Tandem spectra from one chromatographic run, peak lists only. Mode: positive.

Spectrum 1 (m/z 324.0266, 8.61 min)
mass/charge | RA
:-: | :-:
58.9020 | 11
81.0030 | 33
84.0931 | 9
120.0380 | 14
123.1031 | 13
145.0870 | 22
164.0000 | 100
202.0410 | 32
288.1790 | 11
306.0190 | 9

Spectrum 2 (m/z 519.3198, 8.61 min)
mass/charge | RA
:-: | :-:
102.0750 | 9
123.0610 | 10
136.0270 | 6
299.0850 | 19
334.7070 | 15
371.2310 | 8
383.1981 | 7
419.2961 | 22
483.3141 | 8
519.3201 | 100

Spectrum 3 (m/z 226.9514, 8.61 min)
mass/charge | RA
:-: | :-:
54.9930 | 10
69.0061 | 16
80.9751 | 12
83.0650 | 7
88.0920 | 13
91.0250 | 9
100.0940 | 100
108.0951 | 8
114.0650 | 11
114.9570 | 11

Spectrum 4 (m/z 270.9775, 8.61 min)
mass/charge | RA
:-: | :-:
56.9160 | 8
80.9680 | 26
82.8970 | 19
105.0240 | 62
116.9750 | 10
123.0260 | 12
134.9801 | 100
144.9680 | 15
203.0260 | 13
242.8840 | 13

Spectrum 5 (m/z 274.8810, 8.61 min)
mass/charge | RA
:-: | :-:
90.8781 | 100
105.0661 | 18
148.9751 | 59
174.9910 | 17
176.8351 | 33
201.0020 | 19
214.9721 | 38
216.9750 | 87
246.8290 | 26
257.1560 | 23

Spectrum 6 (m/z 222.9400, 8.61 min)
mass/charge | RA
:-: | :-:
73.0681 | 28
75.0301 | 13
91.0130 | 31
91.9880 | 5
93.0530 | 15
149.0361 | 100
163.0610 | 5
177.0520 | 6
205.0120 | 26
208.9561 | 10

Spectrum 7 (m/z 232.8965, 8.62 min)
mass/charge | RA
:-: | :-:
56.9630 | 27
82.9920 | 23
96.9850 | 100
105.0230 | 63
132.9850 | 35
152.9840 | 47
159.0400 | 33
175.0091 | 26
176.9160 | 52
215.2350 | 28

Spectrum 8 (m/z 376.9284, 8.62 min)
mass/charge | RA
:-: | :-:
80.8691 | 100
82.9970 | 17
90.9700 | 31
104.9830 | 28
123.0990 | 15
135.0040 | 30
172.9471 | 16
240.9830 | 24
280.9100 | 14
299.0280 | 17

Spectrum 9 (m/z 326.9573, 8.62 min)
mass/charge | RA
:-: | :-:
80.9591 | 64
82.8980 | 26
98.9560 | 100
153.0590 | 17
174.9521 | 19
190.9890 | 46
233.0060 | 23
250.9971 | 19
266.9920 | 16
268.9540 | 28

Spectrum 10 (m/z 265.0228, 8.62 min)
mass/charge | RA
:-: | :-:
80.8771 | 100
82.9030 | 11
98.9521 | 26
102.1261 | 19
123.1661 | 16
135.0421 | 16
145.0710 | 26
149.0121 | 10
158.9400 | 19
223.0891 | 26

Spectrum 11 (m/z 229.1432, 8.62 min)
mass/charge | RA
:-: | :-:
54.9180 | 9
68.9791 | 25
80.9390 | 15
82.9660 | 9
88.0960 | 18
100.1370 | 100
109.0750 | 10
114.0561 | 16
115.0760 | 10
142.0240 | 9

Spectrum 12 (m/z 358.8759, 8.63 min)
mass/charge | RA
:-: | :-:
80.8891 | 64
91.0280 | 31
96.8850 | 31
98.9630 | 86
100.0310 | 35
223.0070 | 43
233.0020 | 27
242.9670 | 39
300.9301 | 100
304.9580 | 35

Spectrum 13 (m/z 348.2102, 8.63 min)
mass/charge | RA
:-: | :-:
80.9520 | 15
82.9370 | 25
123.1020 | 14
144.9110 | 30
147.0681 | 36
184.0611 | 69
185.1480 | 100
229.0430 | 17
231.0050 | 29
291.0900 | 17

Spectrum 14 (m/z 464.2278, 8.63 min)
mass/charge | RA
:-: | :-:
91.0381 | 21
119.0420 | 51
123.0810 | 28
149.1130 | 28
343.0131 | 27
357.1790 | 20
359.0110 | 25
359.9171 | 33
360.9510 | 100
431.0930 | 48

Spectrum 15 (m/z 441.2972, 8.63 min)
mass/charge | RA
:-: | :-:
80.9020 | 31
98.9430 | 100
102.1070 | 53
123.1090 | 30
140.1201 | 24
184.2010 | 23
202.1101 | 15
315.1910 | 17
341.2260 | 28
352.2170 | 33

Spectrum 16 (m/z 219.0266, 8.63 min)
mass/charge | RA
:-: | :-:
77.0930 | 24
82.9211 | 8
90.9730 | 2
95.0360 | 100
105.0770 | 15
125.0030 | 1
140.9561 | 32
177.0190 | 1

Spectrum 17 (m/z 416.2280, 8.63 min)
mass/charge | RA
:-: | :-:
81.0841 | 8
102.1100 | 4
119.0580 | 6
123.1340 | 34
144.9940 | 4
158.9930 | 10
202.1001 | 53
216.1240 | 100
242.1921 | 5
284.2030 | 6

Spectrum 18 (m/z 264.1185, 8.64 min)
mass/charge | RA
:-: | :-:
57.9971 | 4
81.0150 | 4
123.1210 | 4
144.1450 | 4
204.0350 | 44
206.1470 | 4
221.0800 | 3
222.0480 | 100
246.1471 | 4
247.0000 | 3

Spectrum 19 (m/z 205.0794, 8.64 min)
mass/charge | RA
:-: | :-:
86.0710 | 5
100.0610 | 17
147.1330 | 5
147.9370 | 5
150.0110 | 5
164.0050 | 40
164.9660 | 100
168.0760 | 6
174.0661 | 4
189.0700 | 3

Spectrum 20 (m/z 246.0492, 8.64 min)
mass/charge | RA
:-: | :-:
84.0431 | 42
99.0650 | 59
100.9751 | 60
102.0480 | 100
115.0890 | 45
145.0680 | 26
146.1060 | 32
164.0290 | 61
189.1090 | 46
204.0230 | 33

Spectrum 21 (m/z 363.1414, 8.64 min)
mass/charge | RA
:-: | :-:
80.9351 | 8
90.9441 | 100
121.1120 | 7
149.0150 | 10
158.8790 | 62
226.9771 | 11
302.8080 | 5
304.8791 | 13
327.1581 | 5
345.0360 | 5

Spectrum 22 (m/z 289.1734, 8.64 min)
mass/charge | RA
:-: | :-:
81.0120 | 47
102.0421 | 35
123.1040 | 46
143.1270 | 37
145.0960 | 33
148.1090 | 78
149.1261 | 88
167.0340 | 50
168.0851 | 100
202.0741 | 72

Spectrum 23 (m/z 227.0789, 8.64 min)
mass/charge | RA
:-: | :-:
54.9791 | 25
56.9661 | 2
69.0510 | 2
73.0150 | 6
83.0750 | 13
84.9781 | 3
90.9861 | 100
95.0380 | 2
121.0960 | 2
209.1270 | 2

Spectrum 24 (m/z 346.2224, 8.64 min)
mass/charge | RA
:-: | :-:
80.8931 | 51
102.0640 | 100
103.0810 | 42
143.0090 | 30
202.0300 | 27
223.9680 | 57
246.0450 | 44
247.1030 | 83
287.1150 | 29
289.0951 | 32

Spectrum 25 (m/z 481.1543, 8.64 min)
mass/charge | RA
:-: | :-:
80.8800 | 60
82.9460 | 62
90.9710 | 52
158.8750 | 45
164.8660 | 90
208.9041 | 55
216.9790 | 97
218.9050 | 100
344.9861 | 49
364.9731 | 60

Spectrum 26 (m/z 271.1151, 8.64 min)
mass/charge | RA
:-: | :-:
80.9520 | 22
82.9560 | 13
104.9741 | 56
116.9300 | 10
123.1190 | 11
135.0051 | 100
144.9471 | 10
203.0320 | 12
228.9950 | 24
242.8460 | 14

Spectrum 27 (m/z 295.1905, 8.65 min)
mass/charge | RA
:-: | :-:
73.0311 | 21
81.0141 | 5
90.9710 | 64
102.1340 | 6
123.0850 | 8
143.1760 | 5
158.9850 | 14
202.1360 | 7
225.0051 | 100
227.0251 | 18

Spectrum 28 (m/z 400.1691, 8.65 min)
mass/charge | RA
:-: | :-:
81.0030 | 28
101.1340 | 14
102.0281 | 14
123.0990 | 34
161.9240 | 14
221.0430 | 100
226.1320 | 16
258.9460 | 26
268.8900 | 32
352.1680 | 69

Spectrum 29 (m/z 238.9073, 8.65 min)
mass/charge | RA
:-: | :-:
44.9001 | 21
56.9740 | 9
72.9191 | 40
89.0440 | 25
91.0051 | 57
105.0310 | 11
110.8870 | 9
123.0760 | 14
178.9531 | 10
221.0420 | 100

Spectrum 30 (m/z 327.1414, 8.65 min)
mass/charge | RA
:-: | :-:
64.9730 | 17
80.9200 | 48
82.9430 | 16
99.0421 | 100
123.0620 | 18
153.1051 | 21
188.8851 | 17
191.0060 | 58
233.1051 | 37
250.9940 | 25

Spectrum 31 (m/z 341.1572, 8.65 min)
mass/charge | RA
:-: | :-:
72.9700 | 100
80.9710 | 27
91.0321 | 93
99.0831 | 96
146.9190 | 18
222.8650 | 15
272.9190 | 32
282.9890 | 17
324.9670 | 29
341.1551 | 56

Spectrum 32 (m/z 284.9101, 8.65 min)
mass/charge | RA
:-: | :-:
80.8870 | 100
84.0530 | 10
90.9660 | 27
99.0291 | 8
123.0541 | 6
143.0370 | 7
148.9151 | 11
158.9090 | 8
202.0471 | 9
268.9441 | 10

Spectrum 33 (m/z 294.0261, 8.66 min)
mass/charge | RA
:-: | :-:
81.0960 | 25
101.0550 | 18
102.0090 | 44
123.1040 | 33
145.1030 | 18
163.9190 | 100
176.0820 | 45
201.9870 | 27
203.1790 | 17
218.0711 | 16

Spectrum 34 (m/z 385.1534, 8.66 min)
mass/charge | RA
:-: | :-:
80.9291 | 55
134.9180 | 100
149.1330 | 32
221.0270 | 38
223.0260 | 35
225.1020 | 66
227.0020 | 90
238.9810 | 31
241.0670 | 40
301.0230 | 46

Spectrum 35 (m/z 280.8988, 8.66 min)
mass/charge | RA
:-: | :-:
72.8951 | 38
81.0000 | 55
82.9181 | 100
90.9581 | 60
117.1031 | 28
144.9870 | 68
162.9711 | 27
220.9790 | 55
222.9400 | 72
267.0160 | 58

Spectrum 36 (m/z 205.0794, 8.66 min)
mass/charge | RA
:-: | :-:
56.9641 | 9
80.9731 | 100
147.0250 | 12
149.0830 | 8
161.0060 | 7
162.9850 | 12
163.9980 | 33
164.9951 | 17
166.0441 | 73
189.1560 | 9

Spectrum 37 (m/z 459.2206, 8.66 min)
mass/charge | RA
:-: | :-:
73.0120 | 24
91.0481 | 32
149.0331 | 62
167.0461 | 54
221.1730 | 51
225.1040 | 100
239.0741 | 79
295.1511 | 24
299.0470 | 75
369.0800 | 25

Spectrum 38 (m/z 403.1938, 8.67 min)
mass/charge | RA
:-: | :-:
99.0681 | 100
100.0141 | 34
221.0430 | 33
222.0611 | 41
224.9760 | 63
226.0520 | 80
239.0720 | 32
240.0470 | 48
296.1750 | 69
403.1880 | 55

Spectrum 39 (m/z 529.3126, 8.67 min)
mass/charge | RA
:-: | :-:
102.0691 | 100
123.0930 | 39
184.1741 | 39
202.0421 | 18
222.9320 | 19
228.1470 | 20
429.1310 | 29
429.5050 | 33
469.2050 | 30
471.1711 | 19

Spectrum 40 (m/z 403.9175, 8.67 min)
mass/charge | RA
:-: | :-:
80.9980 | 51
123.1370 | 74
202.0630 | 58
210.1230 | 43
223.1950 | 52
225.0060 | 69
225.9751 | 49
226.9700 | 100
241.0410 | 53
297.1110 | 80

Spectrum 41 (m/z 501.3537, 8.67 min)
mass/charge | RA
:-: | :-:
102.0740 | 100
123.0601 | 28
184.0921 | 19
197.0351 | 13
200.0630 | 38
202.9150 | 22
216.1600 | 13
253.0381 | 15
401.1840 | 38
471.2050 | 15

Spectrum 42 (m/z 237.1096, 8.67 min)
mass/charge | RA
:-: | :-:
56.9021 | 52
58.9640 | 58
81.0040 | 52
90.9980 | 72
94.9950 | 77
121.0651 | 53
177.0140 | 57
178.9711 | 61
191.0920 | 58
220.0081 | 100

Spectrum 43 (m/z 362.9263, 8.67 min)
mass/charge | RA
:-: | :-:
80.9811 | 10
90.9800 | 100
102.0971 | 6
121.0330 | 5
149.0360 | 6
159.0051 | 67
227.0401 | 10
245.1431 | 5
246.8820 | 4
304.8760 | 17

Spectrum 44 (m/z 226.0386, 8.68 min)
mass/charge | RA
:-: | :-:
54.9260 | 74
57.0080 | 6
68.9611 | 6
78.9940 | 8
81.1110 | 31
95.1140 | 5
105.0441 | 100
116.9950 | 8
147.0461 | 9
207.0860 | 6

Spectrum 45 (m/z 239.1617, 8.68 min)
mass/charge | RA
:-: | :-:
56.9370 | 10
64.9021 | 10
73.0311 | 41
89.0151 | 28
91.0141 | 63
105.0800 | 17
111.0900 | 11
123.1021 | 16
133.0141 | 10
221.0600 | 100

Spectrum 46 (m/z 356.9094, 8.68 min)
mass/charge | RA
:-: | :-:
80.9260 | 54
90.9790 | 100
123.1260 | 36
143.0981 | 61
159.0430 | 25
202.0771 | 41
216.1200 | 45
220.9200 | 93
288.9791 | 23
298.8410 | 46

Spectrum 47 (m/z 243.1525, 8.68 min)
mass/charge | RA
:-: | :-:
56.8921 | 19
81.0321 | 27
85.0900 | 15
102.0940 | 100
102.9990 | 14
123.1510 | 40
142.9940 | 44
145.0111 | 15
193.0500 | 18
202.0690 | 30

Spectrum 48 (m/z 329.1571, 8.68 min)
mass/charge | RA
:-: | :-:
80.9420 | 38
98.9501 | 100
123.0560 | 24
135.0170 | 62
203.0771 | 69
220.9720 | 20
239.9870 | 17
255.0530 | 23
270.8670 | 29
329.1581 | 75

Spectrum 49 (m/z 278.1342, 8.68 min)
mass/charge | RA
:-: | :-:
57.9860 | 18
80.9820 | 16
115.0250 | 13
123.1161 | 15
161.9450 | 13
202.1820 | 14
204.1460 | 100
206.0540 | 45
222.0630 | 96
236.1051 | 12

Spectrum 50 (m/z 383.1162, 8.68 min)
mass/charge | RA
:-: | :-:
80.9581 | 17
134.9700 | 15
189.0580 | 14
202.9021 | 100
209.0980 | 9
241.9980 | 18
247.0031 | 8
264.8900 | 7
322.9980 | 7
324.8750 | 11

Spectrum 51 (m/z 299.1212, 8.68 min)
mass/charge | RA
:-: | :-:
80.9370 | 14
82.9330 | 7
91.0370 | 7
105.0170 | 16
117.0840 | 12
135.0780 | 7
162.8830 | 11
165.0920 | 18
281.0901 | 100
283.0130 | 8

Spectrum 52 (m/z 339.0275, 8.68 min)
mass/charge | RA
:-: | :-:
80.8950 | 52
82.9140 | 38
91.0120 | 51
104.9771 | 36
135.0280 | 94
172.9510 | 28
203.0571 | 100
220.9490 | 29
242.9640 | 30
270.8720 | 54

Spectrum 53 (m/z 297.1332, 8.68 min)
mass/charge | RA
:-: | :-:
57.0520 | 14
79.0150 | 14
81.0270 | 24
90.9731 | 41
133.0901 | 17
160.9820 | 12
225.0231 | 28
226.1111 | 12
227.0190 | 100
228.9860 | 17

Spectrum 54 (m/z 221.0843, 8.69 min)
mass/charge | RA
:-: | :-:
73.0001 | 18
75.0400 | 6
91.0240 | 41
92.0061 | 7
93.0421 | 28
105.0790 | 7
121.0701 | 7
149.0260 | 100
163.0570 | 7
205.0950 | 17

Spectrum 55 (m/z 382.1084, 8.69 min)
mass/charge | RA
:-: | :-:
82.8790 | 19
90.9991 | 25
119.9240 | 22
122.9831 | 23
145.0060 | 21
164.0190 | 67
241.0081 | 100
264.0260 | 18
323.9220 | 24
364.1091 | 24

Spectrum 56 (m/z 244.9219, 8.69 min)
mass/charge | RA
:-: | :-:
64.9450 | 43
84.0320 | 58
99.0251 | 34
101.9940 | 31
145.0701 | 100
184.9570 | 40
202.0710 | 32
204.0641 | 59
222.0480 | 50
227.1730 | 40

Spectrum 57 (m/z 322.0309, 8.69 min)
mass/charge | RA
:-: | :-:
80.9450 | 69
102.1001 | 100
123.0830 | 64
143.1581 | 57
159.0130 | 40
164.0851 | 88
193.0630 | 78
202.0301 | 60
216.0670 | 33
260.1010 | 35

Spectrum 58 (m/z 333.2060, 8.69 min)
mass/charge | RA
:-: | :-:
80.9591 | 100
90.9500 | 32
134.9641 | 63
143.0561 | 52
159.0060 | 33
196.8890 | 38
202.0500 | 38
216.0360 | 41
273.0130 | 44
274.8260 | 26

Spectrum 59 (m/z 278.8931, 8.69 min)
mass/charge | RA
:-: | :-:
57.0101 | 14
60.9361 | 14
80.9351 | 46
82.9411 | 10
91.0180 | 8
142.9711 | 7
149.0011 | 100
158.9900 | 3
219.0190 | 4
220.8401 | 17

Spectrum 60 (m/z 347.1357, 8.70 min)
mass/charge | RA
:-: | :-:
80.9580 | 54
82.9700 | 17
91.0400 | 16
102.1250 | 31
123.0960 | 13
143.0060 | 17
224.0530 | 100
231.0140 | 15
247.0990 | 21
288.9831 | 18

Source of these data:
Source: Homo sapiens
Acquired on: Orbitrap Eclipse
Preparation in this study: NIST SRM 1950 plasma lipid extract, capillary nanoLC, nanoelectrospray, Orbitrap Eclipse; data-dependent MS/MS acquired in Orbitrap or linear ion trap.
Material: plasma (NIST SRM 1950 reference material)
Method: MS/MS in quadrupole linear ion trap
Project: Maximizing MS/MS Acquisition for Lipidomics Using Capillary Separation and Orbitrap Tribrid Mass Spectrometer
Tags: lipidomics, nanoLC, tribrid instrument
